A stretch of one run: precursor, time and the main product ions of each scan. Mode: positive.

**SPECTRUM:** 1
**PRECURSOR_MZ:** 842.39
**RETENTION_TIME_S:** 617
m/z & RA \\
834.379 & 999 \\
834.881 & 866 \\
842.386 & 590 \\
835.379 & 482 \\
835.877 & 71 \\
833.878 & 54 \\
833.373 & 43 \\
797.407 & 39 \\
840.413 & 27 \\
825.868 & 19 \\
826.375 & 19 \\
798.403 & 17 \\

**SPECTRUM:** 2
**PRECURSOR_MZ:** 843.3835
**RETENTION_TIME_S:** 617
m/z & RA \\
834.880 & 999 \\
843.377 & 923 \\
834.379 & 843 \\
835.380 & 775 \\
835.878 & 394 \\
836.376 & 381 \\
836.877 & 233 \\
837.377 & 127 \\
827.370 & 113 \\
827.870 & 110 \\
828.371 & 58 \\
797.395 & 43 \\
837.867 & 37 \\
825.862 & 33 \\

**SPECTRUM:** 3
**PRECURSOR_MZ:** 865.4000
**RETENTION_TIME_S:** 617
m/z & RA \\
857.398 & 999 \\
857.898 & 895 \\
848.396 & 535 \\
863.472 & 499 \\
858.398 & 485 \\
848.894 & 480 \\
849.399 & 435 \\
847.446 & 334 \\
856.395 & 240 \\
856.896 & 171 \\
846.469 & 149 \\
845.467 & 146 \\
855.401 & 137 \\
863.898 & 119 \\

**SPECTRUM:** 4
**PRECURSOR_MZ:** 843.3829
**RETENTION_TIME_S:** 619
m/z & RA \\
843.378 & 999 \\
834.380 & 978 \\
834.881 & 961 \\
835.380 & 620 \\
835.879 & 332 \\
841.387 & 290 \\
836.377 & 212 \\
836.876 & 67 \\
827.370 & 56 \\
833.884 & 51 \\
833.374 & 41 \\
797.399 & 36 \\
825.871 & 26 \\
826.394 & 26 \\

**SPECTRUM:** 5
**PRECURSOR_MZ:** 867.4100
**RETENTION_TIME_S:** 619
m/z & RA \\
867.409 & 999 \\
857.898 & 612 \\
857.397 & 580 \\
849.399 & 462 \\
858.397 & 440 \\
848.397 & 297 \\
865.451 & 286 \\
848.895 & 267 \\
858.897 & 243 \\
850.402 & 171 \\
859.393 & 127 \\
849.891 & 119 \\
865.899 & 100 \\
847.446 & 93 \\

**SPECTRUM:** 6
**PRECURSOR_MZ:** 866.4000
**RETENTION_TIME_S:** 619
m/z & RA \\
857.397 & 999 \\
857.898 & 963 \\
849.400 & 693 \\
858.397 & 632 \\
848.896 & 484 \\
848.394 & 471 \\
847.444 & 324 \\
858.896 & 291 \\
850.402 & 201 \\
864.485 & 187 \\
856.898 & 175 \\
856.398 & 161 \\
849.894 & 127 \\
859.390 & 116 \\

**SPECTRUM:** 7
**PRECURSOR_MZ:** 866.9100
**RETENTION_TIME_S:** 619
m/z & RA \\
857.397 & 999 \\
857.898 & 944 \\
849.399 & 668 \\
858.398 & 630 \\
866.902 & 590 \\
848.397 & 468 \\
848.895 & 450 \\
858.895 & 335 \\
850.400 & 256 \\
847.444 & 245 \\
856.395 & 172 \\
859.392 & 159 \\
856.896 & 159 \\
849.893 & 143 \\

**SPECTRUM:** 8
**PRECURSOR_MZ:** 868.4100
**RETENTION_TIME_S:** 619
m/z & RA \\
868.414 & 999 \\
849.399 & 988 \\
857.899 & 955 \\
858.398 & 833 \\
857.398 & 626 \\
866.902 & 586 \\
866.420 & 516 \\
848.898 & 495 \\
858.897 & 481 \\
850.401 & 408 \\
848.398 & 344 \\
849.895 & 275 \\
851.396 & 260 \\
859.391 & 246 \\

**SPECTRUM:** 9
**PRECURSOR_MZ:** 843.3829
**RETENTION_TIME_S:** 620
m/z & RA \\
834.881 & 999 \\
835.379 & 795 \\
834.380 & 585 \\
843.379 & 555 \\
835.879 & 407 \\
836.377 & 358 \\
836.878 & 248 \\
837.370 & 123 \\
827.366 & 97 \\
827.874 & 92 \\
837.867 & 73 \\
828.394 & 71 \\
829.426 & 64 \\
838.392 & 36 \\

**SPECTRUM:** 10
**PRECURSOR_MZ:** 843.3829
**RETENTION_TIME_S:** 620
m/z & RA \\
843.380 & 999 \\
834.380 & 987 \\
834.880 & 885 \\
835.379 & 636 \\
835.878 & 333 \\
836.378 & 235 \\
836.873 & 128 \\
827.369 & 65 \\
833.877 & 39 \\
827.875 & 34 \\
833.382 & 34 \\
797.399 & 34 \\
826.378 & 25 \\
837.384 & 23 \\

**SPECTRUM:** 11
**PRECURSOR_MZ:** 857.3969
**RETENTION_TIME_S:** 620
m/z & RA \\
849.396 & 999 \\
850.392 & 821 \\
848.896 & 808 \\
850.892 & 768 \\
849.895 & 572 \\
851.391 & 513 \\
841.887 & 362 \\
841.386 & 350 \\
851.891 & 271 \\
842.385 & 235 \\
842.885 & 125 \\
852.384 & 114 \\
843.381 & 78 \\
848.400 & 54 \\

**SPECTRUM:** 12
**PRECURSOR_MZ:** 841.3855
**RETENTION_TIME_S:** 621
m/z & RA \\
841.387 & 999 \\
834.380 & 885 \\
834.880 & 261 \\
839.424 & 75 \\
833.877 & 57 \\
833.379 & 48 \\
832.879 & 28 \\
797.402 & 25 \\
821.413 & 25 \\
825.873 & 17 \\
825.388 & 17 \\

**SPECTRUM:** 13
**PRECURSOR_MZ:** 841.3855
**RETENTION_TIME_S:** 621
m/z & RA \\
834.379 & 999 \\
841.386 & 863 \\
834.880 & 679 \\
835.377 & 135 \\
833.867 & 45 \\
833.379 & 44 \\
797.402 & 39 \\
832.890 & 25 \\
825.873 & 20 \\
825.389 & 18 \\
832.402 & 17 \\

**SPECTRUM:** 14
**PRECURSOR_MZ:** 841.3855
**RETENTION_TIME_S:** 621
m/z & RA \\
834.881 & 999 \\
834.379 & 957 \\
835.379 & 653 \\
835.878 & 361 \\
836.376 & 330 \\
836.879 & 164 \\
837.377 & 89 \\
827.369 & 69 \\
827.865 & 57 \\
828.371 & 39 \\
787.380 & 36 \\
797.397 & 34 \\
826.379 & 26 \\
826.859 & 23 \\

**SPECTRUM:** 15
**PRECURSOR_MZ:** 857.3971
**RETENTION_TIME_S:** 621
m/z & RA \\
850.391 & 999 \\
850.892 & 953 \\
849.396 & 715 \\
849.896 & 644 \\
851.391 & 618 \\
841.888 & 445 \\
841.386 & 394 \\
851.888 & 387 \\
842.387 & 301 \\
842.886 & 161 \\
852.387 & 137 \\
843.379 & 84 \\
848.893 & 77 \\
852.881 & 48 \\

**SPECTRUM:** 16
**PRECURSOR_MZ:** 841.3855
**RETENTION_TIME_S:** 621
m/z & RA \\
834.379 & 999 \\
834.881 & 910 \\
841.386 & 731 \\
835.379 & 437 \\
835.880 & 82 \\
797.401 & 52 \\
833.875 & 47 \\
833.378 & 32 \\
825.873 & 29 \\
832.893 & 27 \\
826.373 & 19 \\
825.377 & 14 \\

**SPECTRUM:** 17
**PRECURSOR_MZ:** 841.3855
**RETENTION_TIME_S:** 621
m/z & RA \\
834.881 & 999 \\
834.380 & 874 \\
835.379 & 845 \\
835.880 & 378 \\
836.376 & 351 \\
836.877 & 188 \\
837.379 & 129 \\
827.870 & 108 \\
827.365 & 98 \\
828.368 & 53 \\
837.861 & 41 \\
787.375 & 39 \\
797.398 & 38 \\
826.865 & 28 \\

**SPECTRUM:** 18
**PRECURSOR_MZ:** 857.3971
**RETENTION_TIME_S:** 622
m/z & RA \\
848.394 & 999 \\
857.397 & 989 \\
848.895 & 976 \\
849.395 & 655 \\
850.391 & 494 \\
849.894 & 340 \\
850.891 & 302 \\
841.386 & 177 \\
841.887 & 122 \\
851.393 & 50 \\
839.882 & 24 \\
842.384 & 23 \\
813.397 & 23 \\
847.383 & 23 \\

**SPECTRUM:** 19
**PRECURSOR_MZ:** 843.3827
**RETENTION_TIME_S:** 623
m/z & RA \\
834.379 & 999 \\
843.379 & 954 \\
834.880 & 872 \\
835.380 & 635 \\
841.385 & 365 \\
835.880 & 329 \\
836.376 & 215 \\
827.368 & 46 \\
797.404 & 41 \\
836.867 & 38 \\
833.875 & 38 \\
833.378 & 30 \\
798.404 & 28 \\
826.867 & 26 \\

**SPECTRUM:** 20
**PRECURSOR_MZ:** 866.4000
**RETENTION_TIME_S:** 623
m/z & RA \\
857.397 & 999 \\
857.898 & 948 \\
849.399 & 692 \\
858.396 & 619 \\
848.397 & 537 \\
848.896 & 457 \\
847.445 & 350 \\
858.896 & 286 \\
864.485 & 282 \\
856.398 & 247 \\
856.896 & 212 \\
855.903 & 201 \\
850.404 & 175 \\
849.894 & 128 \\

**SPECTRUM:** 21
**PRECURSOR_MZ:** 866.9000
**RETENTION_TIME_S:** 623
m/z & RA \\
857.397 & 999 \\
857.898 & 905 \\
849.399 & 754 \\
858.397 & 674 \\
866.902 & 642 \\
848.895 & 498 \\
848.396 & 480 \\
858.896 & 311 \\
847.446 & 290 \\
850.402 & 251 \\
856.899 & 188 \\
856.398 & 178 \\
859.389 & 151 \\
849.895 & 146 \\

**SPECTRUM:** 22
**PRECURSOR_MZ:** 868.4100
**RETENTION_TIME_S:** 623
m/z & RA \\
857.898 & 999 \\
868.412 & 994 \\
849.400 & 944 \\
858.396 & 794 \\
866.903 & 669 \\
857.397 & 604 \\
866.424 & 534 \\
848.895 & 502 \\
858.894 & 488 \\
850.402 & 441 \\
848.399 & 343 \\
859.391 & 263 \\
851.401 & 252 \\
849.895 & 242 \\

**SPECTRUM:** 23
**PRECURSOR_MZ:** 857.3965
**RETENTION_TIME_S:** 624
m/z & RA \\
849.395 & 999 \\
850.391 & 952 \\
848.896 & 861 \\
850.892 & 709 \\
849.895 & 604 \\
851.390 & 514 \\
841.887 & 418 \\
841.386 & 387 \\
851.890 & 268 \\
842.385 & 257 \\
852.387 & 140 \\
842.887 & 99 \\
843.387 & 57 \\
801.397 & 55 \\

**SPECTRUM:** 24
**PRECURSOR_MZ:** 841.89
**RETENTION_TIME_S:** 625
m/z & RA \\
834.379 & 999 \\
841.888 & 990 \\
834.880 & 696 \\
835.378 & 128 \\
797.405 & 60 \\
833.876 & 45 \\
833.384 & 30 \\
764.382 & 24 \\
832.897 & 23 \\
825.385 & 20 \\
825.865 & 19 \\
832.398 & 18 \\
820.377 & 16 \\

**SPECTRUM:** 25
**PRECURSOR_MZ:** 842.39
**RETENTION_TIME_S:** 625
m/z & RA \\
834.380 & 999 \\
834.881 & 861 \\
842.386 & 776 \\
835.380 & 464 \\
835.881 & 92 \\
797.405 & 72 \\
833.874 & 53 \\
833.374 & 39 \\
798.405 & 29 \\
840.886 & 26 \\
840.413 & 25 \\
832.892 & 25 \\
764.385 & 24 \\
832.407 & 21 \\

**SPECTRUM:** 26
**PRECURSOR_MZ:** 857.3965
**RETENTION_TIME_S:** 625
m/z & RA \\
850.391 & 999 \\
850.891 & 859 \\
849.395 & 691 \\
849.896 & 589 \\
851.389 & 588 \\
841.386 & 391 \\
841.886 & 352 \\
851.887 & 342 \\
842.384 & 277 \\
852.386 & 162 \\
842.883 & 145 \\
848.897 & 88 \\
843.387 & 83 \\
852.883 & 76 \\

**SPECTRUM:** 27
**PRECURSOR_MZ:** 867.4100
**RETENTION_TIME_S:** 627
m/z & RA \\
867.410 & 999 \\
857.899 & 528 \\
857.397 & 527 \\
849.400 & 445 \\
858.397 & 387 \\
865.446 & 319 \\
848.897 & 300 \\
848.396 & 284 \\
858.895 & 213 \\
850.404 & 187 \\
856.903 & 122 \\
847.445 & 107 \\
865.899 & 102 \\
849.897 & 102 \\

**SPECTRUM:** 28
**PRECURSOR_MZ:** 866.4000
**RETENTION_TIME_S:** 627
m/z & RA \\
857.397 & 999 \\
857.898 & 884 \\
849.399 & 714 \\
858.398 & 562 \\
848.396 & 441 \\
848.895 & 400 \\
847.447 & 331 \\
856.399 & 320 \\
864.480 & 320 \\
858.899 & 305 \\
855.903 & 284 \\
855.404 & 199 \\
856.898 & 193 \\
850.403 & 193 \\

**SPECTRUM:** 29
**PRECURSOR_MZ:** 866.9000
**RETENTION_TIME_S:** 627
m/z & RA \\
857.397 & 999 \\
857.898 & 919 \\
849.400 & 697 \\
858.397 & 674 \\
866.904 & 625 \\
848.394 & 490 \\
848.895 & 420 \\
847.445 & 301 \\
858.896 & 299 \\
850.403 & 295 \\
856.400 & 247 \\
856.899 & 223 \\
864.909 & 190 \\
855.903 & 160 \\

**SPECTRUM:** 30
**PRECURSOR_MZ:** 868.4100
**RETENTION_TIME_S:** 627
m/z & RA \\
868.413 & 999 \\
849.399 & 949 \\
857.898 & 881 \\
858.397 & 755 \\
866.899 & 637 \\
848.895 & 537 \\
866.424 & 511 \\
857.398 & 506 \\
858.898 & 482 \\
850.401 & 404 \\
848.397 & 300 \\
851.402 & 236 \\
859.394 & 230 \\
849.892 & 172 \\

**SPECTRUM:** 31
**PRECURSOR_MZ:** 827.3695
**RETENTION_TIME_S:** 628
m/z & RA \\
827.373 & 999 \\
820.363 & 81 \\
825.401 & 66 \\
715.350 & 31 \\
819.367 & 13 \\
817.416 & 13 \\
820.862 & 11 \\
819.867 & 11 \\
818.386 & 9 \\
818.868 & 9 \\
236.239 & 5 \\

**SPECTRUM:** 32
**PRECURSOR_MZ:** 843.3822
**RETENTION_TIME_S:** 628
m/z & RA \\
843.380 & 999 \\
834.379 & 956 \\
834.881 & 917 \\
835.381 & 575 \\
835.880 & 308 \\
836.378 & 216 \\
836.878 & 61 \\
797.405 & 38 \\
798.401 & 38 \\
425.242 & 32 \\
827.873 & 31 \\
827.381 & 29 \\
826.373 & 24 \\
833.376 & 24 \\

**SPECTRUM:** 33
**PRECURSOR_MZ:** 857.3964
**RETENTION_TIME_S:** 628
m/z & RA \\
849.395 & 999 \\
850.391 & 958 \\
848.896 & 903 \\
850.891 & 730 \\
849.895 & 632 \\
851.390 & 472 \\
841.887 & 387 \\
841.385 & 365 \\
851.887 & 302 \\
842.386 & 224 \\
852.386 & 145 \\
842.881 & 133 \\
857.394 & 72 \\
848.393 & 61 \\

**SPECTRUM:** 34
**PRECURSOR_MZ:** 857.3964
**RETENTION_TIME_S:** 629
m/z & RA \\
848.895 & 999 \\
848.394 & 924 \\
857.398 & 911 \\
849.395 & 805 \\
850.391 & 616 \\
850.891 & 466 \\
849.896 & 380 \\
851.391 & 282 \\
841.386 & 243 \\
841.888 & 184 \\
842.386 & 136 \\
851.890 & 111 \\
842.879 & 54 \\
801.399 & 29 \\

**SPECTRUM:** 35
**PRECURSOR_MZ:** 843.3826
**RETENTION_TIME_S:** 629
m/z & RA \\
843.380 & 999 \\
834.880 & 943 \\
834.380 & 904 \\
835.379 & 674 \\
835.878 & 340 \\
836.376 & 207 \\
836.875 & 118 \\
425.238 & 62 \\
837.381 & 55 \\
797.405 & 49 \\
827.364 & 42 \\
798.396 & 34 \\
841.880 & 33 \\
825.865 & 32 \\

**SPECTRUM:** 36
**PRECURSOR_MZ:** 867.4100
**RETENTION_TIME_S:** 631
m/z & RA \\
867.410 & 999 \\
857.396 & 517 \\
857.899 & 508 \\
849.399 & 462 \\
865.448 & 366 \\
858.397 & 360 \\
848.396 & 290 \\
848.895 & 255 \\
858.896 & 189 \\
850.403 & 171 \\
865.900 & 135 \\
856.902 & 125 \\
847.445 & 110 \\
859.393 & 104 \\

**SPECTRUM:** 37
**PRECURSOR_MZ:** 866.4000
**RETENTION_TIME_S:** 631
m/z & RA \\
857.397 & 999 \\
857.898 & 859 \\
849.400 & 715 \\
858.395 & 622 \\
848.397 & 489 \\
848.895 & 452 \\
856.400 & 392 \\
864.458 & 390 \\
855.903 & 367 \\
847.447 & 348 \\
858.897 & 332 \\
856.900 & 288 \\
850.403 & 219 \\
855.401 & 197 \\

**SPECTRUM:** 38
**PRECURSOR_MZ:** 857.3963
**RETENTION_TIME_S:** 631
m/z & RA \\
848.895 & 999 \\
849.395 & 843 \\
850.391 & 639 \\
848.394 & 546 \\
857.398 & 532 \\
850.890 & 520 \\
849.894 & 463 \\
851.390 & 346 \\
841.885 & 240 \\
841.385 & 237 \\
842.383 & 175 \\
851.888 & 139 \\
842.891 & 77 \\
814.521 & 72 \\

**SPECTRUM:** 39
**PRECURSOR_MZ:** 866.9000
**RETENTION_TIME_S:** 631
m/z & RA \\
857.398 & 999 \\
857.898 & 949 \\
849.399 & 843 \\
858.398 & 791 \\
866.901 & 646 \\
848.396 & 546 \\
848.896 & 468 \\
856.400 & 381 \\
858.896 & 335 \\
850.402 & 323 \\
847.446 & 316 \\
864.908 & 277 \\
856.899 & 230 \\
855.907 & 204 \\

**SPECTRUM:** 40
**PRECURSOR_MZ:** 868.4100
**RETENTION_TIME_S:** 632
m/z & RA \\
868.413 & 999 \\
849.399 & 885 \\
857.898 & 807 \\
858.398 & 663 \\
866.900 & 520 \\
857.396 & 469 \\
866.426 & 466 \\
850.403 & 419 \\
858.897 & 393 \\
848.895 & 386 \\
848.396 & 267 \\
851.402 & 209 \\
849.896 & 195 \\
859.400 & 147 \\

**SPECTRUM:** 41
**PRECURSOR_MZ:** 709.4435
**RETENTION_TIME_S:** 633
m/z & RA \\
133.086 & 999 \\
177.112 & 545 \\
221.138 & 303 \\
199.125 & 174 \\
155.099 & 112 \\
131.070 & 103 \\
243.151 & 86 \\
175.096 & 71 \\
134.089 & 61 \\
117.091 & 60 \\
178.116 & 47 \\
265.164 & 46 \\
283.174 & 42 \\
309.190 & 38 \\

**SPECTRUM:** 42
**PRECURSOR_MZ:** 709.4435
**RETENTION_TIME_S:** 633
m/z & RA \\
133.086 & 999 \\
177.112 & 590 \\
221.138 & 274 \\
199.125 & 187 \\
155.099 & 92 \\
131.070 & 86 \\
175.096 & 74 \\
117.091 & 74 \\
134.089 & 69 \\
243.151 & 60 \\
102.068 & 56 \\
283.175 & 55 \\
353.216 & 44 \\
265.164 & 42 \\

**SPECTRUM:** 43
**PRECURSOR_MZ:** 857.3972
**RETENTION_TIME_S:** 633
m/z & RA \\
848.896 & 999 \\
857.399 & 846 \\
848.394 & 807 \\
849.396 & 696 \\
850.391 & 478 \\
850.892 & 382 \\
849.895 & 355 \\
851.392 & 211 \\
841.887 & 166 \\
841.387 & 162 \\
842.386 & 105 \\
851.887 & 95 \\
811.420 & 62 \\
814.525 & 58 \\

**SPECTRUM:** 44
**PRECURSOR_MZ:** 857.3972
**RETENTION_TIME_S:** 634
m/z & RA \\
849.396 & 999 \\
850.391 & 891 \\
848.896 & 781 \\
850.893 & 615 \\
849.895 & 542 \\
851.390 & 463 \\
841.386 & 349 \\
841.888 & 288 \\
851.890 & 260 \\
842.383 & 206 \\
842.890 & 114 \\
852.390 & 105 \\
814.528 & 92 \\
812.427 & 77 \\

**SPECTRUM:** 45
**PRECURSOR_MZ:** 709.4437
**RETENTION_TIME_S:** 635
m/z & RA \\
133.086 & 999 \\
177.112 & 583 \\
221.138 & 304 \\
199.125 & 180 \\
155.099 & 101 \\
131.070 & 82 \\
117.091 & 78 \\
243.151 & 74 \\
175.096 & 72 \\
134.089 & 64 \\
283.175 & 60 \\
124.081 & 50 \\
164.104 & 45 \\
102.068 & 45 \\

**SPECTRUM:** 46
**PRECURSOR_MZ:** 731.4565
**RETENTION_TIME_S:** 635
m/z & RA \\
133.086 & 999 \\
177.112 & 552 \\
221.138 & 308 \\
199.125 & 208 \\
155.099 & 98 \\
131.070 & 89 \\
243.151 & 79 \\
175.096 & 77 \\
117.091 & 71 \\
134.089 & 64 \\
178.116 & 53 \\
353.216 & 52 \\
283.173 & 50 \\
102.068 & 45 \\

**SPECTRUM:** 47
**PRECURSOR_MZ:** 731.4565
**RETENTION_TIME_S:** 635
m/z & RA \\
133.086 & 999 \\
177.112 & 545 \\
221.138 & 258 \\
199.125 & 180 \\
155.099 & 114 \\
131.070 & 94 \\
175.096 & 79 \\
117.091 & 63 \\
243.151 & 63 \\
134.089 & 61 \\
178.116 & 55 \\
353.216 & 51 \\
283.174 & 50 \\
265.164 & 44 \\

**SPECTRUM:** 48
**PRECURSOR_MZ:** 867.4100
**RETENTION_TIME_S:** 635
m/z & RA \\
867.411 & 999 \\
857.397 & 483 \\
857.899 & 460 \\
849.400 & 438 \\
865.447 & 343 \\
858.396 & 332 \\
848.397 & 240 \\
848.895 & 206 \\
858.900 & 188 \\
850.404 & 167 \\
865.902 & 154 \\
859.398 & 98 \\
856.900 & 96 \\
856.401 & 95 \\

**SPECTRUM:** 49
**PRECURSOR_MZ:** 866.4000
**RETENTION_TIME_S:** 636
m/z & RA \\
857.397 & 999 \\
857.899 & 859 \\
849.399 & 773 \\
858.398 & 646 \\
848.394 & 446 \\
848.895 & 409 \\
864.459 & 389 \\
855.903 & 350 \\
856.400 & 318 \\
847.448 & 314 \\
858.892 & 296 \\
850.403 & 206 \\
856.902 & 162 \\
855.406 & 138 \\

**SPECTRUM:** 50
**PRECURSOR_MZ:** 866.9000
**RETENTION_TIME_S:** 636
m/z & RA \\
857.397 & 999 \\
857.898 & 857 \\
849.400 & 857 \\
858.398 & 730 \\
866.899 & 657 \\
848.394 & 511 \\
848.895 & 452 \\
858.898 & 329 \\
847.447 & 324 \\
856.401 & 309 \\
850.402 & 282 \\
864.907 & 228 \\
856.900 & 191 \\
859.390 & 163 \\

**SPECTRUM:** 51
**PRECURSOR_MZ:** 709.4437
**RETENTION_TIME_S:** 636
m/z & RA \\
133.086 & 999 \\
177.112 & 560 \\
221.138 & 300 \\
199.125 & 198 \\
155.099 & 116 \\
243.151 & 94 \\
175.096 & 88 \\
131.070 & 78 \\
134.089 & 74 \\
117.091 & 68 \\
353.217 & 55 \\
265.164 & 53 \\
178.115 & 52 \\
309.189 & 50 \\

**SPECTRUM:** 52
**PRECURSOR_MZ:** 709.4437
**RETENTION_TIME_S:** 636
m/z & RA \\
133.086 & 999 \\
177.112 & 564 \\
221.138 & 300 \\
199.125 & 200 \\
155.099 & 108 \\
131.070 & 93 \\
243.151 & 89 \\
175.096 & 72 \\
134.089 & 63 \\
117.091 & 61 \\
265.164 & 43 \\
102.068 & 43 \\
309.190 & 42 \\
283.174 & 40 \\

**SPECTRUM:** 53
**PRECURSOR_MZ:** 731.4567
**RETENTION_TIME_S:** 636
m/z & RA \\
133.086 & 999 \\
177.112 & 616 \\
221.138 & 311 \\
199.125 & 192 \\
155.099 & 104 \\
131.070 & 86 \\
175.096 & 82 \\
243.151 & 80 \\
134.089 & 74 \\
117.091 & 61 \\
102.068 & 52 \\
124.080 & 44 \\
178.115 & 43 \\
283.174 & 41 \\

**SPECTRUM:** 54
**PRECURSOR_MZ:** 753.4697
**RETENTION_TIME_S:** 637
m/z & RA \\
133.086 & 999 \\
177.112 & 539 \\
221.138 & 294 \\
199.125 & 146 \\
131.070 & 88 \\
155.099 & 86 \\
243.151 & 80 \\
175.096 & 68 \\
117.091 & 67 \\
134.089 & 60 \\
265.164 & 50 \\
353.219 & 48 \\
283.176 & 45 \\
113.060 & 38 \\

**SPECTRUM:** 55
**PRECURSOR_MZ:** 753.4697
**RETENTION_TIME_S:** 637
m/z & RA \\
133.086 & 999 \\
177.112 & 555 \\
221.138 & 298 \\
199.125 & 202 \\
155.099 & 100 \\
117.091 & 86 \\
175.096 & 86 \\
131.070 & 81 \\
243.151 & 76 \\
134.089 & 65 \\
353.216 & 57 \\
283.174 & 55 \\
309.190 & 42 \\
164.104 & 40 \\

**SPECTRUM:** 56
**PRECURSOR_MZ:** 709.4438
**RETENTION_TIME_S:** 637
m/z & RA \\
133.086 & 999 \\
177.112 & 575 \\
221.138 & 284 \\
199.125 & 208 \\
155.099 & 118 \\
117.091 & 85 \\
131.070 & 84 \\
175.096 & 84 \\
243.151 & 75 \\
134.089 & 68 \\
102.068 & 60 \\
124.081 & 57 \\
178.115 & 50 \\
353.216 & 45 \\

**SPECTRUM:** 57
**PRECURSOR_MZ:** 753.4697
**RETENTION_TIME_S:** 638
m/z & RA \\
133.086 & 999 \\
177.112 & 536 \\
221.138 & 299 \\
199.125 & 190 \\
155.099 & 102 \\
131.070 & 85 \\
175.096 & 80 \\
243.151 & 74 \\
117.091 & 69 \\
134.089 & 64 \\
283.174 & 47 \\
353.215 & 42 \\
219.122 & 40 \\
178.115 & 40 \\

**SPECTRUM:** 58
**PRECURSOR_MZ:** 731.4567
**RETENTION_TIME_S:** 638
m/z & RA \\
133.086 & 999 \\
177.112 & 619 \\
221.138 & 297 \\
199.125 & 202 \\
175.096 & 89 \\
155.099 & 89 \\
243.151 & 79 \\
131.070 & 75 \\
117.091 & 72 \\
134.089 & 60 \\
178.115 & 53 \\
265.165 & 51 \\
124.081 & 51 \\
353.216 & 45 \\

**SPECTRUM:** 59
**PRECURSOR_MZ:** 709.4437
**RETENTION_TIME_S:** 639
m/z & RA \\
133.086 & 999 \\
177.112 & 568 \\
221.138 & 309 \\
199.125 & 194 \\
155.099 & 115 \\
131.070 & 85 \\
175.096 & 80 \\
134.089 & 74 \\
243.151 & 69 \\
117.091 & 62 \\
283.175 & 55 \\
353.216 & 51 \\
178.115 & 50 \\
265.164 & 49 \\

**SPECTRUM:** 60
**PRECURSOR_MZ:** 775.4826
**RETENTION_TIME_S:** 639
m/z & RA \\
133.086 & 999 \\
177.112 & 623 \\
221.138 & 342 \\
199.125 & 226 \\
155.099 & 121 \\
243.151 & 101 \\
131.070 & 89 \\
175.096 & 85 \\
117.091 & 62 \\
134.089 & 61 \\
353.214 & 61 \\
283.174 & 57 \\
397.241 & 51 \\
124.081 & 49 \\

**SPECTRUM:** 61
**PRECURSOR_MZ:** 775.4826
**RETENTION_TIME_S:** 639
m/z & RA \\
133.086 & 999 \\
177.112 & 680 \\
221.138 & 335 \\
199.125 & 224 \\
155.099 & 99 \\
243.151 & 94 \\
175.096 & 88 \\
117.091 & 74 \\
131.070 & 74 \\
353.216 & 71 \\
283.174 & 60 \\
134.089 & 59 \\
219.122 & 50 \\
309.189 & 47 \\

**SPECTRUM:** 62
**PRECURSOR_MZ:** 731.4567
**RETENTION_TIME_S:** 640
m/z & RA \\
133.086 & 999 \\
177.112 & 553 \\
221.138 & 331 \\
199.125 & 190 \\
155.099 & 89 \\
134.089 & 88 \\
131.070 & 85 \\
117.091 & 81 \\
175.096 & 79 \\
243.151 & 78 \\
102.068 & 47 \\
124.081 & 46 \\
283.173 & 44 \\
309.191 & 44 \\

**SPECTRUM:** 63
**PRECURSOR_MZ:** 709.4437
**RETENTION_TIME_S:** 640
m/z & RA \\
133.086 & 999 \\
177.112 & 595 \\
221.138 & 294 \\
199.125 & 219 \\
155.099 & 94 \\
243.151 & 87 \\
131.070 & 76 \\
175.096 & 72 \\
134.089 & 70 \\
117.091 & 69 \\
353.216 & 51 \\
124.080 & 49 \\
283.174 & 49 \\
178.115 & 49 \\

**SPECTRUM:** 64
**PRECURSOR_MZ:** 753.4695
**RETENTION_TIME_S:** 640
m/z & RA \\
133.086 & 999 \\
177.112 & 583 \\
221.138 & 298 \\
199.125 & 190 \\
155.099 & 90 \\
131.070 & 81 \\
175.096 & 81 \\
117.091 & 67 \\
243.151 & 67 \\
134.089 & 57 \\
124.081 & 54 \\
283.174 & 43 \\
113.060 & 43 \\
265.165 & 40 \\

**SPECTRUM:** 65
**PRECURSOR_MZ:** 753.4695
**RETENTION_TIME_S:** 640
m/z & RA \\
133.086 & 999 \\
177.112 & 606 \\
221.138 & 279 \\
199.125 & 225 \\
155.098 & 124 \\
131.070 & 96 \\
175.096 & 83 \\
243.151 & 79 \\
134.089 & 70 \\
117.091 & 69 \\
178.115 & 52 \\
353.216 & 51 \\
309.190 & 50 \\
265.164 & 49 \\

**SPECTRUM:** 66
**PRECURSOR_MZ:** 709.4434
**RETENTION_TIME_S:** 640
m/z & RA \\
133.086 & 999 \\
177.112 & 566 \\
221.138 & 278 \\
199.125 & 210 \\
155.099 & 121 \\
131.070 & 83 \\
243.151 & 79 \\
117.091 & 71 \\
175.096 & 70 \\
134.089 & 66 \\
283.174 & 54 \\
353.216 & 46 \\
102.068 & 42 \\
309.190 & 40 \\

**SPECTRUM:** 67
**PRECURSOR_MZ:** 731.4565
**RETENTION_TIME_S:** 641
m/z & RA \\
133.086 & 999 \\
177.112 & 611 \\
221.138 & 305 \\
199.125 & 189 \\
155.099 & 135 \\
131.070 & 98 \\
175.096 & 86 \\
134.089 & 79 \\
117.091 & 77 \\
243.151 & 69 \\
283.175 & 49 \\
102.068 & 44 \\
265.164 & 44 \\
178.115 & 43 \\

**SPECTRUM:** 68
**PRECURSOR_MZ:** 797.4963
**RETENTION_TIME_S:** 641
m/z & RA \\
133.086 & 999 \\
177.112 & 622 \\
221.138 & 343 \\
199.125 & 224 \\
155.099 & 132 \\
243.151 & 103 \\
175.096 & 99 \\
131.070 & 98 \\
134.089 & 71 \\
283.174 & 66 \\
353.215 & 62 \\
117.091 & 62 \\
265.164 & 54 \\
178.115 & 53 \\

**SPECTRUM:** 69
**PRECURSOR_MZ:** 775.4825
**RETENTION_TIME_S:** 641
m/z & RA \\
133.086 & 999 \\
177.112 & 639 \\
221.138 & 328 \\
199.125 & 189 \\
243.151 & 110 \\
155.099 & 101 \\
175.096 & 100 \\
131.070 & 90 \\
134.089 & 69 \\
117.091 & 67 \\
283.174 & 57 \\
353.216 & 57 \\
178.115 & 54 \\
219.122 & 51 \\

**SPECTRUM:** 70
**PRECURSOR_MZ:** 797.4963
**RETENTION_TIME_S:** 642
m/z & RA \\
133.086 & 999 \\
177.112 & 607 \\
221.138 & 296 \\
199.125 & 186 \\
155.099 & 89 \\
131.070 & 86 \\
175.096 & 85 \\
243.150 & 77 \\
134.089 & 71 \\
117.091 & 67 \\
309.189 & 56 \\
178.115 & 53 \\
283.174 & 51 \\
265.163 & 50 \\

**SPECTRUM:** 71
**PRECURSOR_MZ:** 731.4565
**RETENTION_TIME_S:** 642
m/z & RA \\
133.086 & 999 \\
177.112 & 555 \\
221.138 & 273 \\
199.125 & 188 \\
155.099 & 98 \\
131.070 & 83 \\
175.096 & 81 \\
243.151 & 74 \\
117.091 & 65 \\
134.089 & 62 \\
178.115 & 52 \\
102.068 & 40 \\
283.175 & 40 \\
265.164 & 39 \\

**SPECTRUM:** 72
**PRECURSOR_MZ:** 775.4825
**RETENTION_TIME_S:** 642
m/z & RA \\
133.086 & 999 \\
177.112 & 649 \\
221.138 & 373 \\
199.125 & 222 \\
155.099 & 102 \\
243.151 & 99 \\
131.070 & 89 \\
175.096 & 88 \\
117.091 & 74 \\
134.089 & 70 \\
265.164 & 59 \\
283.174 & 57 \\
353.215 & 56 \\
309.189 & 52 \\

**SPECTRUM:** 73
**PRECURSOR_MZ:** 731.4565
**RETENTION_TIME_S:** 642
m/z & RA \\
133.086 & 999 \\
177.112 & 563 \\
221.138 & 326 \\
199.125 & 176 \\
131.070 & 108 \\
155.099 & 91 \\
243.151 & 85 \\
117.091 & 76 \\
175.096 & 73 \\
134.089 & 62 \\
102.068 & 51 \\
353.216 & 51 \\
283.175 & 42 \\
265.164 & 41 \\

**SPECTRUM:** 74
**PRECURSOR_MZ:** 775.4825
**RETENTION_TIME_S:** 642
m/z & RA \\
133.086 & 999 \\
177.112 & 629 \\
221.138 & 351 \\
199.125 & 206 \\
155.099 & 102 \\
131.070 & 95 \\
175.096 & 93 \\
243.151 & 79 \\
265.164 & 75 \\
117.091 & 68 \\
134.089 & 68 \\
309.189 & 67 \\
353.216 & 67 \\
283.173 & 54 \\

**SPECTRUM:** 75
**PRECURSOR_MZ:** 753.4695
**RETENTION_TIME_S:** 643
m/z & RA \\
133.086 & 999 \\
177.112 & 541 \\
221.138 & 306 \\
199.125 & 159 \\
155.099 & 113 \\
131.070 & 85 \\
175.096 & 82 \\
134.089 & 80 \\
117.091 & 73 \\
243.151 & 51 \\
283.175 & 48 \\
353.217 & 48 \\
178.115 & 45 \\
265.164 & 42 \\

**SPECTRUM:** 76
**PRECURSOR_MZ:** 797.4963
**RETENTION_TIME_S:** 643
m/z & RA \\
133.086 & 999 \\
177.112 & 643 \\
221.138 & 308 \\
199.125 & 187 \\
155.099 & 126 \\
131.070 & 94 \\
175.096 & 91 \\
117.091 & 72 \\
243.151 & 72 \\
134.089 & 71 \\
283.174 & 68 \\
353.216 & 58 \\
124.081 & 51 \\
178.115 & 46 \\

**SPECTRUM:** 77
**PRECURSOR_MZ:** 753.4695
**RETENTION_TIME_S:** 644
m/z & RA \\
133.086 & 999 \\
177.112 & 586 \\
221.138 & 305 \\
199.125 & 165 \\
155.099 & 96 \\
117.091 & 80 \\
131.070 & 79 \\
175.096 & 76 \\
243.151 & 71 \\
134.089 & 64 \\
124.081 & 58 \\
265.164 & 52 \\
219.123 & 49 \\
178.115 & 46 \\

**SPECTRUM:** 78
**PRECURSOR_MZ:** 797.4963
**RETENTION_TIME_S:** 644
m/z & RA \\
133.086 & 999 \\
177.112 & 631 \\
221.138 & 310 \\
199.125 & 189 \\
155.099 & 106 \\
175.096 & 103 \\
131.070 & 93 \\
243.151 & 90 \\
353.216 & 78 \\
134.089 & 64 \\
283.174 & 62 \\
117.091 & 60 \\
219.122 & 55 \\
265.163 & 54 \\

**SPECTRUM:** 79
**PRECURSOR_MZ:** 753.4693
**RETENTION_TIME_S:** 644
m/z & RA \\
133.086 & 999 \\
177.112 & 596 \\
221.138 & 293 \\
199.125 & 211 \\
131.070 & 104 \\
155.099 & 96 \\
175.096 & 83 \\
243.151 & 77 \\
117.091 & 76 \\
134.089 & 65 \\
283.175 & 54 \\
265.164 & 48 \\
178.115 & 47 \\
124.080 & 46 \\

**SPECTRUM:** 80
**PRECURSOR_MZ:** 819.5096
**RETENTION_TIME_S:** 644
m/z & RA \\
133.086 & 999 \\
177.112 & 646 \\
221.138 & 241 \\
199.125 & 200 \\
801.411 & 109 \\
353.216 & 63 \\
243.150 & 58 \\
175.096 & 56 \\
134.089 & 56 \\
131.070 & 53 \\
265.163 & 52 \\
435.238 & 49 \\
178.114 & 46 \\
646.334 & 41 \\

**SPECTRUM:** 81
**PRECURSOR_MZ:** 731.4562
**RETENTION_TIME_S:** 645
m/z & RA \\
133.086 & 999 \\
177.112 & 459 \\
221.138 & 327 \\
199.125 & 196 \\
155.099 & 128 \\
134.089 & 77 \\
175.096 & 73 \\
131.070 & 72 \\
117.091 & 70 \\
243.150 & 59 \\
124.081 & 33 \\
102.068 & 29 \\
265.163 & 27 \\
178.114 & 27 \\

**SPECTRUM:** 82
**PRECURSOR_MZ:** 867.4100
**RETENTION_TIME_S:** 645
m/z & RA \\
867.412 & 999 \\
857.897 & 432 \\
857.396 & 413 \\
849.400 & 373 \\
865.437 & 356 \\
858.396 & 288 \\
848.392 & 245 \\
848.896 & 208 \\
850.406 & 156 \\
858.896 & 152 \\
865.901 & 140 \\
856.406 & 118 \\
856.907 & 94 \\
847.456 & 85 \\

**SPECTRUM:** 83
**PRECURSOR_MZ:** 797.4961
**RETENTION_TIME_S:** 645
m/z & RA \\
133.086 & 999 \\
177.112 & 639 \\
221.138 & 334 \\
199.125 & 183 \\
131.070 & 103 \\
175.096 & 86 \\
155.099 & 84 \\
283.174 & 70 \\
243.151 & 64 \\
134.089 & 62 \\
117.091 & 61 \\
353.216 & 49 \\
219.122 & 46 \\
178.115 & 46 \\

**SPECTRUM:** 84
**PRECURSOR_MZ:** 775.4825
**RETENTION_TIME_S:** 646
m/z & RA \\
133.086 & 999 \\
177.112 & 680 \\
221.138 & 327 \\
199.125 & 192 \\
155.099 & 131 \\
175.096 & 96 \\
243.151 & 92 \\
131.070 & 91 \\
283.174 & 70 \\
353.215 & 67 \\
117.091 & 66 \\
134.089 & 60 \\
219.122 & 56 \\
265.163 & 54 \\

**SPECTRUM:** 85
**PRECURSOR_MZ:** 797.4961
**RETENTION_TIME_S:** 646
m/z & RA \\
133.086 & 999 \\
177.112 & 623 \\
221.138 & 348 \\
199.125 & 188 \\
155.099 & 86 \\
175.096 & 82 \\
131.070 & 82 \\
283.175 & 69 \\
117.091 & 68 \\
243.151 & 66 \\
353.215 & 62 \\
219.122 & 59 \\
134.089 & 58 \\
178.115 & 52 \\

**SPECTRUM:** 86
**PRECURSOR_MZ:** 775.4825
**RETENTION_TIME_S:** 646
m/z & RA \\
133.086 & 999 \\
177.112 & 640 \\
221.138 & 349 \\
199.125 & 205 \\
155.098 & 101 \\
131.070 & 89 \\
175.096 & 81 \\
243.151 & 74 \\
353.216 & 68 \\
134.089 & 67 \\
283.174 & 56 \\
117.091 & 56 \\
309.191 & 56 \\
265.164 & 50 \\

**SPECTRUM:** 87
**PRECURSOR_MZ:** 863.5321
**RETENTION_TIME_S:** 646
m/z & RA \\
845.462 & 999 \\
133.086 & 668 \\
855.402 & 653 \\
855.903 & 607 \\
846.465 & 504 \\
177.112 & 457 \\
856.402 & 383 \\
819.447 & 326 \\
221.138 & 252 \\
847.455 & 244 \\
820.447 & 140 \\
199.125 & 133 \\
841.388 & 100 \\
856.903 & 92 \\

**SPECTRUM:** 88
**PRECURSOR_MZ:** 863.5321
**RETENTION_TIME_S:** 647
m/z & RA \\
845.462 & 999 \\
133.086 & 843 \\
855.401 & 699 \\
855.903 & 660 \\
846.465 & 624 \\
177.112 & 517 \\
856.401 & 477 \\
857.395 & 413 \\
819.447 & 305 \\
847.456 & 299 \\
856.903 & 254 \\
221.138 & 243 \\
848.392 & 179 \\
199.125 & 164 \\

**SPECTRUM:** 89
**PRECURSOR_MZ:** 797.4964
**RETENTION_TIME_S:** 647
m/z & RA \\
133.086 & 999 \\
177.112 & 631 \\
221.138 & 323 \\
199.125 & 237 \\
155.099 & 112 \\
175.096 & 109 \\
131.070 & 74 \\
134.089 & 70 \\
117.091 & 68 \\
265.164 & 68 \\
243.152 & 61 \\
353.216 & 54 \\
309.189 & 53 \\
283.173 & 52 \\

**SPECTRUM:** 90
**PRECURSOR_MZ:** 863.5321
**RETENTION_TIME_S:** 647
m/z & RA \\
845.462 & 999 \\
133.086 & 935 \\
857.396 & 802 \\
855.903 & 704 \\
855.402 & 690 \\
846.466 & 579 \\
177.112 & 524 \\
856.402 & 472 \\
848.393 & 352 \\
847.453 & 337 \\
857.896 & 327 \\
221.138 & 298 \\
819.445 & 292 \\
856.902 & 212 \\

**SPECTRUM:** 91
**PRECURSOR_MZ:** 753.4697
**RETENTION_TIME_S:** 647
m/z & RA \\
133.086 & 999 \\
177.112 & 687 \\
221.137 & 305 \\
131.070 & 170 \\
199.124 & 157 \\
155.098 & 130 \\
283.174 & 66 \\
175.096 & 56 \\
243.150 & 52 \\
134.088 & 47 \\
664.441 & 47 \\
146.094 & 40 \\
327.200 & 35 \\
241.156 & 35 \\

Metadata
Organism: Theonella swinhoei
Instrument: Q Exactive
Preparation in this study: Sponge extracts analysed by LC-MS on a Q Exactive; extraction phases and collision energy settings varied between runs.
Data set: Theonella swinhoei (white chemotype)
